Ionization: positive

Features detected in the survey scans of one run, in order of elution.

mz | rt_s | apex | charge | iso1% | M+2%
303.037 | 18 | 6.5e3 | - | - | -
200.974 | 18 | 5.9e3 | - | - | -
239.966 | 19 | 2.1e4 | - | - | -
262.143 | 19 | 6.8e3 | - | - | -
261.157 | 19 | 6.3e3 | - | - | -
73.531 | 19 | 5.9e3 | - | - | -
342.102 | 19 | 5.6e3 | - | - | -
258.146 | 19 | 4.4e3 | - | - | -
84.080 | 19 | 2.4e4 | - | - | -
298.188 | 19 | 5.9e3 | - | - | -
317.053 | 19 | 5.3e3 | - | - | -
185.112 | 19 | 3.4e3 | - | - | -
443.130 | 19 | 1.3e4 | - | - | -
169.096 | 19 | 1.1e4 | - | - | -
139.914 | 19 | 3.5e3 | - | - | -
510.955 | 20 | 2.6e4 | - | - | -
291.014 | 20 | 2.1e4 | - | - | -
526.930 | 20 | 1.9e4 | - | - | -
562.966 | 20 | 1.8e4 | - | - | -
236.070 | 20 | 1.7e4 | - | - | -
459.103 | 20 | 1.4e4 | - | - | -
322.866 | 20 | 1.3e4 | - | - | -
376.975 | 20 | 1.1e4 | - | - | -
456.846 | 20 | 1.1e4 | 1 | 21 | -
436.946 | 20 | 1.1e4 | - | - | -
472.821 | 20 | 1.1e4 | - | - | -
189.160 | 20 | 9.8e3 | - | - | -
646.930 | 20 | 8.7e3 | - | - | -
662.900 | 20 | 8.0e3 | - | - | -
200.041 | 20 | 7.0e3 | - | - | -
475.078 | 20 | 7.0e3 | - | - | -
388.855 | 20 | 6.5e3 | - | - | -
338.847 | 20 | 6.2e3 | - | - | -
178.059 | 20 | 5.0e3 | - | - | -
692.757 | 20 | 4.1e3 | - | - | -
205.154 | 20 | 3.3e3 | - | - | -
526.761 | 20 | 2.6e4 | - | - | -
546.827 | 20 | 2.6e4 | - | - | -
630.790 | 20 | 2.5e4 | - | - | -
292.846 | 20 | 2.3e4 | - | - | -
428.823 | 20 | 2.2e4 | - | - | -
124.922 | 20 | 2.2e4 | - | - | -
387.008 | 20 | 1.9e4 | - | - | -
480.840 | 20 | 1.6e4 | - | - | -
662.738 | 20 | 1.6e4 | - | - | -
219.083 | 20 | 1.6e4 | - | - | -
610.890 | 20 | 1.6e4 | - | - | -
260.899 | 20 | 1.5e4 | - | - | -
730.728 | 20 | 1.5e4 | - | - | -
782.742 | 20 | 1.3e4 | - | - | -
798.715 | 20 | 1.3e4 | - | - | -
444.799 | 20 | 1.3e4 | - | - | -
390.951 | 20 | 1.2e4 | - | - | -
326.888 | 20 | 1.1e4 | - | - | -
188.175 | 20 | 9.4e3 | - | - | -
530.854 | 20 | 8.9e3 | - | - | -
367.965 | 20 | 8.4e3 | - | - | -
766.770 | 20 | 8.0e3 | - | - | -
106.950 | 20 | 6.6e3 | - | - | -
396.874 | 20 | 4.5e3 | - | - | -
253.030 | 20 | 2.2e4 | - | - | -
402.982 | 20 | 1.7e4 | - | - | -
197.101 | 20 | 6.8e3 | - | - | -
179.089 | 20 | 4.1e3 | - | - | -
213.074 | 21 | 2.3e4 | - | - | -
291.977 | 21 | 7.9e3 | - | - | -
198.875 | 21 | 5.0e3 | - | - | -
217.937 | 21 | 4.4e3 | - | - | -
307.914 | 21 | 3.4e3 | - | - | -
180.903 | 21 | 1.1e4 | - | - | -
246.180 | 21 | 8.0e3 | - | - | -
364.908 | 21 | 2.6e4 | - | - | -
332.958 | 21 | 2.6e4 | - | - | -
369.028 | 21 | 2.4e4 | - | - | -
185.959 | 21 | 2.3e4 | - | - | -
399.146 | 21 | 2.0e4 | 1 | 19 | -
162.954 | 21 | 1.6e4 | - | - | -
169.985 | 21 | 1.6e4 | - | - | -
385.003 | 21 | 1.4e4 | - | - | -
321.893 | 21 | 1.2e4 | - | - | -
353.053 | 21 | 1.2e4 | - | - | -
479.959 | 21 | 1.0e4 | - | - | -
366.906 | 21 | 1.0e4 | - | - | -
468.893 | 21 | 1.0e4 | - | - | -
305.920 | 21 | 9.9e3 | - | - | -
157.108 | 21 | 7.0e3 | - | - | -
452.919 | 21 | 6.4e3 | - | - | -
341.989 | 21 | 6.3e3 | - | - | -
170.092 | 21 | 5.7e3 | - | - | -
169.058 | 21 | 5.4e3 | - | - | -
615.893 | 21 | 5.4e3 | - | - | -
504.966 | 21 | 4.3e3 | - | - | -
151.046 | 21 | 4.3e3 | - | - | -
192.025 | 21 | 4.0e3 | - | - | -
425.880 | 21 | 3.8e3 | - | - | -
334.956 | 21 | 3.4e3 | - | - | -
137.071 | 22 | 2.2e4 | - | - | -
290.149 | 22 | 2.2e4 | - | - | -
495.934 | 22 | 1.8e4 | - | - | -
124.999 | 22 | 1.4e4 | - | - | -
435.987 | 22 | 9.9e3 | - | - | -
304.164 | 22 | 9.3e3 | - | - | -
350.930 | 22 | 8.1e3 | - | - | -
254.017 | 22 | 7.5e3 | - | - | -
431.240 | 22 | 6.8e3 | - | - | -
441.852 | 22 | 6.6e3 | - | - | -
473.944 | 22 | 6.4e3 | - | - | -
532.002 | 22 | 6.1e3 | - | - | -
497.927 | 22 | 5.0e3 | - | - | -
204.996 | 22 | 4.8e3 | - | - | -
457.832 | 22 | 4.7e3 | - | - | -
320.975 | 22 | 4.7e3 | - | - | -
241.032 | 22 | 4.6e3 | - | - | -
347.039 | 22 | 4.3e3 | - | - | -
326.020 | 22 | 4.3e3 | - | - | -
446.902 | 22 | 4.1e3 | - | - | -
336.951 | 22 | 4.0e3 | - | - | -
288.984 | 22 | 3.7e3 | - | - | -
374.216 | 22 | 3.5e3 | - | - | -
86.096 | 22 | 3.3e3 | - | - | -
511.101 | 22 | 1.9e4 | 1 | 26 | -
126.022 | 22 | 1.8e4 | - | - | -
159.076 | 22 | 1.5e4 | - | - | -
102.054 | 22 | 1.2e4 | - | - | -
311.022 | 22 | 6.4e3 | - | - | -
549.058 | 22 | 4.8e3 | - | - | -
565.032 | 22 | 3.3e3 | - | - | -
359.923 | 22 | 3.2e3 | - | - | -
284.081 | 22 | 2.2e4 | - | - | -
283.020 | 22 | 1.1e4 | - | - | -
344.087 | 22 | 1.1e4 | - | - | -
340.021 | 22 | 6.9e3 | - | - | -
255.065 | 22 | 6.6e3 | - | - | -
322.037 | 22 | 5.5e3 | - | - | -
381.961 | 22 | 4.9e3 | - | - | -
501.045 | 22 | 4.8e3 | - | - | -
306.062 | 22 | 4.5e3 | - | - | -
80.973 | 22 | 4.1e3 | - | - | -
433.206 | 22 | 3.7e3 | - | - | -
334.036 | 22 | 3.7e3 | - | - | -
419.862 | 22 | 3.6e3 | - | - | -
114.065 | 22 | 2.1e4 | - | - | -
129.065 | 22 | 1.6e4 | - | - | -
292.108 | 22 | 9.7e3 | - | - | -
300.059 | 22 | 6.8e3 | - | - | -
262.103 | 22 | 5.3e3 | - | - | -
524.988 | 22 | 4.3e3 | - | - | -
310.114 | 22 | 4.3e3 | - | - | -
446.137 | 22 | 3.9e3 | - | - | -
171.148 | 23 | 2.3e4 | - | - | -
487.035 | 23 | 2.2e4 | 1 | 14 | -
503.008 | 23 | 1.5e4 | - | - | -
260.172 | 23 | 1.0e4 | - | - | -
138.055 | 23 | 9.8e3 | - | - | -
584.163 | 23 | 8.0e3 | 1 | 18 | -
352.064 | 23 | 7.7e3 | - | - | -
332.097 | 23 | 7.1e3 | - | - | -
568.187 | 23 | 5.9e3 | - | - | -
612.049 | 23 | 5.1e3 | - | - | -
590.060 | 23 | 4.7e3 | - | - | -
641.106 | 23 | 4.6e3 | - | - | -
326.955 | 23 | 3.8e3 | - | - | -
235.093 | 23 | 3.7e3 | - | - | -
158.128 | 23 | 3.6e3 | - | - | -
427.310 | 23 | 2.6e4 | - | - | -
308.093 | 23 | 1.4e4 | - | - | -
228.978 | 23 | 1.2e4 | - | - | -
345.214 | 23 | 7.9e3 | 1 | 32 | -
563.022 | 23 | 7.8e3 | - | - | -
274.093 | 23 | 7.7e3 | - | - | -
329.193 | 23 | 6.0e3 | 1 | 33 | -
347.205 | 23 | 5.7e3 | - | - | -
391.148 | 23 | 5.4e3 | - | - | -
233.027 | 23 | 5.3e3 | - | - | -
479.055 | 23 | 4.2e3 | - | - | -
689.219 | 23 | 2.0e4 | 1 | 23 | -
230.097 | 23 | 1.8e4 | - | - | -
867.246 | 23 | 1.7e4 | - | - | -
369.252 | 23 | 1.7e4 | 1 | 20 | -
851.272 | 23 | 1.6e4 | 1 | 28 | -
374.222 | 23 | 1.0e4 | - | - | -
317.194 | 23 | 9.9e3 | - | - | -
488.262 | 23 | 8.9e3 | 1 | 35 | -
390.236 | 23 | 5.5e3 | - | - | -
432.242 | 23 | 5.2e3 | - | - | -
546.301 | 23 | 5.1e3 | - | - | -
461.256 | 23 | 3.8e3 | - | - | -
315.203 | 23 | 3.8e3 | - | - | -
301.044 | 23 | 3.7e3 | - | - | -
357.249 | 23 | 3.6e3 | - | - | -
364.063 | 23 | 3.5e3 | - | - | -
247.044 | 24 | 2.1e4 | - | - | -
112.050 | 24 | 1.9e4 | - | - | -
361.185 | 24 | 1.7e4 | - | - | -
188.127 | 24 | 1.6e4 | - | - | -
186.109 | 24 | 1.2e4 | - | - | -
386.238 | 24 | 1.2e4 | - | - | -
362.013 | 24 | 1.2e4 | - | - | -
187.108 | 24 | 1.1e4 | - | - | -
324.057 | 24 | 1.1e4 | - | - | -
346.040 | 24 | 1.0e4 | - | - | -
363.189 | 24 | 1.0e4 | - | - | -
375.222 | 24 | 9.6e3 | 1 | 22 | -
276.120 | 24 | 9.2e3 | - | - | -
272.173 | 24 | 8.5e3 | - | - | -
360.225 | 24 | 8.5e3 | - | - | -
371.108 | 24 | 8.2e3 | - | - | -
542.371 | 24 | 8.2e3 | 1 | 34 | -
282.122 | 24 | 7.0e3 | - | - | -
388.232 | 24 | 6.7e3 | - | - | -
331.208 | 24 | 6.5e3 | - | - | -
343.210 | 24 | 6.5e3 | 1 | 21 | -
333.140 | 24 | 5.9e3 | - | - | -
327.069 | 24 | 5.8e3 | - | - | -
314.079 | 24 | 5.7e3 | - | - | -
441.112 | 24 | 5.3e3 | - | - | -
402.239 | 24 | 5.1e3 | - | - | -
373.219 | 24 | 5.1e3 | - | - | -
430.244 | 24 | 4.6e3 | - | - | -
303.203 | 24 | 4.5e3 | - | - | -
152.056 | 24 | 3.9e3 | - | - | -
290.144 | 24 | 3.5e3 | - | - | -
517.268 | 24 | 3.4e3 | - | - | -
201.087 | 24 | 3.4e3 | - | - | -
461.246 | 24 | 3.4e3 | - | - | -
271.687 | 24 | 3.3e3 | - | - | -
238.039 | 24 | 1.3e4 | - | - | -
192.159 | 24 | 9.8e3 | - | - | -
234.908 | 24 | 7.2e3 | - | - | -
172.131 | 24 | 5.9e3 | - | - | -
173.091 | 24 | 5.1e3 | - | - | -
385.132 | 24 | 4.7e3 | - | - | -
332.886 | 24 | 4.6e3 | - | - | -
259.958 | 24 | 4.0e3 | - | - | -
515.152 | 24 | 3.9e3 | 2 | 43 | -
192.032 | 24 | 7.5e3 | - | - | -
207.986 | 24 | 4.6e3 | - | - | -
283.985 | 25 | 5.2e3 | - | - | -
154.941 | 25 | 3.4e3 | - | - | -
296.067 | 25 | 9.9e3 | - | - | -
176.123 | 25 | 9.6e3 | - | - | -
261.948 | 25 | 4.1e3 | - | - | -
147.112 | 25 | 4.0e3 | - | - | -
193.930 | 26 | 9.6e3 | 1 | 10 | -
161.979 | 26 | 9.5e3 | 1 | 15 | 42
204.996 | 26 | 9.7e3 | - | - | -
163.969 | 26 | 3.6e3 | - | - | -
223.962 | 27 | 5.0e3 | - | - | -
218.983 | 27 | 1.5e4 | - | - | -
179.990 | 27 | 4.9e3 | 1 | 21 | -
630.073 | 27 | 3.3e3 | - | - | -
195.968 | 27 | 2.2e4 | - | - | -
113.034 | 28 | 6.2e3 | - | - | -
270.952 | 28 | 1.2e4 | - | - | -
223.965 | 28 | 5.1e3 | - | - | -
232.013 | 28 | 5.6e3 | - | - | -
172.976 | 29 | 6.7e3 | - | - | -
646.045 | 29 | 9.1e3 | - | - | -
123.040 | 30 | 4.5e3 | - | - | -
151.035 | 30 | 4.0e3 | - | - | -
142.975 | 30 | 5.5e3 | - | - | -
128.950 | 31 | 1.6e4 | - | - | -
146.026 | 31 | 7.5e3 | - | - | -
159.968 | 31 | 5.5e3 | - | - | -
156.041 | 31 | 4.5e3 | - | - | -
112.006 | 31 | 4.4e3 | - | - | -
192.032 | 31 | 6.6e3 | - | - | -
167.012 | 31 | 5.0e3 | - | - | -
88.952 | 31 | 2.3e4 | - | - | -
141.000 | 31 | 2.2e4 | - | - | -
199.187 | 31 | 3.3e3 | - | - | -
136.061 | 32 | 1.9e4 | - | - | -
236.073 | 32 | 1.3e4 | - | - | -
160.133 | 32 | 4.8e3 | - | - | -
182.985 | 32 | 3.8e3 | - | - | -
202.038 | 32 | 9.0e3 | - | - | -
434.120 | 32 | 1.3e4 | 2 | 40 | -
196.986 | 32 | 1.2e4 | - | - | -
851.259 | 32 | 6.0e3 | - | - | -
210.017 | 32 | 4.7e3 | - | - | -
362.008 | 32 | 4.3e3 | - | - | -
161.011 | 32 | 4.1e3 | - | - | -
416.229 | 32 | 3.5e3 | - | - | -
334.126 | 32 | 3.3e3 | - | - | -
867.235 | 32 | 3.3e3 | - | - | -
484.113 | 32 | 3.2e3 | - | - | -
112.050 | 33 | 2.3e4 | - | - | -
348.069 | 33 | 1.9e4 | - | - | -
515.140 | 33 | 1.9e4 | 2 | 40 | -
361.183 | 33 | 1.4e4 | 1 | 16 | -
186.112 | 33 | 1.1e4 | - | - | -
346.038 | 33 | 6.6e3 | - | - | -
371.112 | 33 | 6.1e3 | - | - | -
368.989 | 33 | 6.1e3 | - | - | -
304.161 | 33 | 5.4e3 | - | - | -
189.123 | 33 | 5.0e3 | - | - | -
365.104 | 33 | 4.3e3 | - | - | -
331.044 | 33 | 3.8e3 | - | - | -
303.204 | 33 | 3.5e3 | - | - | -
507.154 | 33 | 3.4e3 | 2 | 49 | -
272.169 | 33 | 3.3e3 | - | - | -
515.146 | 33 | 1.3e4 | 2 | 58 | -
324.059 | 33 | 9.9e3 | - | - | -
596.171 | 33 | 9.0e3 | 2 | 53 | -
277.032 | 33 | 6.8e3 | - | - | -
192.159 | 33 | 6.7e3 | - | - | -
364.064 | 33 | 5.5e3 | - | - | -
146.996 | 33 | 4.7e3 | - | - | -
128.986 | 33 | 2.1e4 | - | - | -
309.049 | 33 | 1.9e4 | 1 | 10 | -
119.018 | 33 | 1.9e4 | - | - | -
236.070 | 33 | 1.8e4 | - | - | -
203.041 | 33 | 1.6e4 | - | - | -
316.987 | 33 | 6.5e3 | - | - | -
405.199 | 33 | 5.8e3 | - | - | -
139.018 | 33 | 4.9e3 | - | - | -
297.013 | 33 | 4.5e3 | - | - | -
210.984 | 33 | 4.4e3 | - | - | -
185.028 | 33 | 4.0e3 | - | - | -
293.071 | 33 | 3.8e3 | - | - | -
353.012 | 33 | 3.6e3 | - | - | -
315.021 | 33 | 3.5e3 | - | - | -
188.022 | 34 | 2.4e4 | - | - | -
136.023 | 34 | 1.9e4 | - | - | -
173.011 | 34 | 8.7e3 | - | - | -
154.035 | 34 | 8.0e3 | - | - | -
248.062 | 34 | 6.2e3 | - | - | -
244.971 | 34 | 6.1e3 | - | - | -
191.981 | 34 | 4.1e3 | - | - | -
180.544 | 34 | 4.0e3 | - | - | -
267.983 | 34 | 4.0e3 | - | - | -
459.014 | 34 | 3.7e3 | - | - | -
223.005 | 34 | 3.2e3 | - | - | -
290.137 | 34 | 5.6e3 | - | - | -
377.023 | 34 | 4.7e3 | - | - | -
174.002 | 34 | 3.9e3 | - | - | -
346.996 | 34 | 2.0e4 | - | - | -
134.116 | 34 | 1.4e4 | - | - | -
393.002 | 34 | 7.1e3 | - | - | -
279.092 | 34 | 7.0e3 | - | - | -
441.109 | 34 | 5.4e3 | - | - | -
206.031 | 34 | 5.2e3 | - | - | -
285.981 | 34 | 4.9e3 | - | - | -
158.504 | 34 | 4.9e3 | - | - | -
183.007 | 34 | 4.6e3 | - | - | -
354.941 | 34 | 4.2e3 | - | - | -
172.043 | 34 | 3.6e3 | - | - | -
302.969 | 34 | 8.2e3 | - | - | -
96.044 | 34 | 5.4e3 | - | - | -
167.509 | 34 | 4.0e3 | - | - | -
320.977 | 34 | 3.3e3 | - | - | -
135.027 | 35 | 5.5e3 | - | - | -
87.026 | 35 | 3.8e3 | - | - | -
308.089 | 35 | 2.2e4 | - | - | -
324.044 | 35 | 1.4e4 | - | - | -
300.010 | 35 | 6.0e3 | - | - | -
283.034 | 35 | 3.6e3 | - | - | -
193.003 | 36 | 2.2e4 | - | - | -
439.013 | 36 | 3.6e3 | - | - | -
272.967 | 36 | 2.2e4 | - | - | -
205.021 | 36 | 1.8e4 | - | - | -
357.036 | 36 | 1.7e4 | 1 | 21 | 5
237.989 | 36 | 1.6e4 | - | - | -
409.001 | 36 | 1.5e4 | - | - | -
374.025 | 36 | 1.5e4 | 1 | 16 | -
311.030 | 36 | 1.2e4 | 1 | 12 | -
156.020 | 36 | 9.5e3 | 2 | 16 | -
236.970 | 36 | 8.0e3 | - | - | -
120.018 | 36 | 7.8e3 | - | - | -
206.021 | 36 | 5.1e3 | - | - | -
288.027 | 36 | 4.8e3 | - | - | -
94.039 | 36 | 4.6e3 | - | - | -
216.017 | 36 | 4.2e3 | - | - | -
88.000 | 36 | 4.0e3 | - | - | -
341.059 | 36 | 3.4e3 | - | - | -
295.064 | 36 | 1.1e4 | - | - | -
117.519 | 36 | 8.7e3 | - | - | -
108.513 | 36 | 6.8e3 | - | - | -
247.141 | 36 | 5.1e3 | - | - | -
499.029 | 37 | 1.3e4 | 1 | 13 | -
481.016 | 37 | 4.0e3 | - | - | -
234.028 | 37 | 3.4e3 | - | - | -
332.076 | 37 | 4.2e3 | - | - | -
258.943 | 38 | 5.5e3 | - | - | -
453.021 | 38 | 5.0e3 | 1 | 21 | -
296.123 | 38 | 4.6e3 | - | - | -
404.016 | 38 | 1.6e4 | 1 | 14 | -
347.023 | 38 | 1.5e4 | - | - | -
213.017 | 38 | 8.6e3 | - | - | -
422.025 | 38 | 7.7e3 | - | - | -
362.994 | 38 | 6.0e3 | - | - | -
390.985 | 38 | 5.7e3 | - | - | -
380.999 | 38 | 4.1e3 | - | - | -
166.071 | 38 | 4.0e3 | - | - | -
460.962 | 38 | 4.4e3 | - | - | -
211.517 | 38 | 4.1e3 | - | - | -
185.024 | 38 | 3.4e3 | - | - | -
110.008 | 39 | 1.9e4 | - | - | -
229.152 | 39 | 9.3e3 | - | - | -
202.513 | 39 | 6.4e3 | - | - | -
